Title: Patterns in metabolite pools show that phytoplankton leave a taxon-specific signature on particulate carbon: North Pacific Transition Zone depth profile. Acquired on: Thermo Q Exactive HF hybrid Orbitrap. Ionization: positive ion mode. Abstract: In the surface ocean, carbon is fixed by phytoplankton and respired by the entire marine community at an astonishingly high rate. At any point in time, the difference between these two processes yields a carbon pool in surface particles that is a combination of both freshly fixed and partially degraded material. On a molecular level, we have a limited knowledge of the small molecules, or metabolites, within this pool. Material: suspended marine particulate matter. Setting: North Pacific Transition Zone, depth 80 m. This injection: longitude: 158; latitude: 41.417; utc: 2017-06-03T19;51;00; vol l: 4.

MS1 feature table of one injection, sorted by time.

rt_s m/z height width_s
6 127.076 1.2e5 5
6 210.058 7.7e4 4
7 115.050 2.5e5 4
7 113.060 2.4e5 6
7 86.061 1.9e5 62
7 127.050 1.7e5 3
7 154.061 1.5e5 5
7 105.045 1.2e5 5
7 107.086 1.2e5 5
7 123.056 1.1e5 4
7 102.055 9.9e4 4
7 116.071 9.1e4 8
7 141.091 8.9e4 6
7 228.069 8.9e4 6
7 155.107 8.4e4 5
7 153.091 7.6e4 6
7 93.022 7.5e4 7
7 105.034 6.6e4 4
7 108.045 5.9e4 4
7 109.065 4.6e4 9
7 114.055 4.5e4 101
7 127.039 4.0e4 4
8 89.035 8.3e4 7
8 155.118 4.9e4 84
8 227.541 3.3e4 15
10 89.108 5.8e4 29
11 226.108 3.4e4 31
11 399.394 3.1e4 14
12 190.108 2.5e5 4
12 202.109 2.5e5 4
12 181.108 2.4e5 4
12 156.077 2.3e5 6
12 139.074 2.0e5 5
12 154.097 1.8e5 4
12 170.129 1.7e5 5
12 165.077 1.7e5 5
12 71.061 1.6e5 5
12 150.103 1.4e5 67
12 180.101 1.3e5 4
12 177.113 1.3e5 4
12 135.067 1.3e5 27
12 120.056 1.2e5 3
12 176.093 1.2e5 6
12 204.124 1.2e5 4
12 121.076 1.1e5 3
12 169.108 1.1e5 4
12 108.056 1.1e5 4
12 105.066 9.6e4 7
12 195.088 8.6e4 9
12 195.124 8.3e4 8
12 182.129 7.6e4 5
12 194.104 7.3e4 8
12 141.102 6.8e4 5
12 93.045 6.6e4 14
12 105.045 6.5e4 128
12 145.097 5.5e4 91
12 229.118 5.4e4 22
12 170.092 5.4e4 77
12 152.118 5.1e4 108
12 166.117 4.8e4 8
12 132.077 4.3e4 9
12 191.129 4.1e4 110
12 184.108 4.1e4 6
13 357.967 4.9e4 15
13 384.978 4.7e4 11
13 400.992 4.6e4 37
14 357.098 2.4e5 26
14 122.060 7.2e4 58
16 398.994 1.1e5 31
17 130.065 7.4e4 42
17 266.007 3.1e4 19
17 272.150 3.1e4 55
17 116.107 2.4e5 90
17 60.081 8.4e4 54
17 259.255 3.7e4 51
17 279.019 3.2e4 28
18 136.076 7.0e4 64
21 131.162 3.2e4 16
23 108.081 1.2e5 59
23 249.185 5.2e4 88
23 111.075 3.6e4 22
24 122.097 6.2e4 74
24 166.117 3.6e4 52
24 133.076 3.3e4 16
24 242.284 3.2e4 19
25 106.065 5.1e4 28
26 244.263 3.7e4 103
26 244.191 3.2e4 8
27 167.101 3.6e4 17
28 326.925 3.3e4 12
29 152.071 3.6e4 48
31 332.185 4.0e4 24
31 178.986 3.4e4 40
32 144.102 4.1e4 98
34 382.200 3.5e4 45
35 212.895 3.1e4 23
38 313.996 6.3e4 128
38 241.003 3.3e4 6
38 106.053 3.2e4 39
39 169.108 3.6e4 58
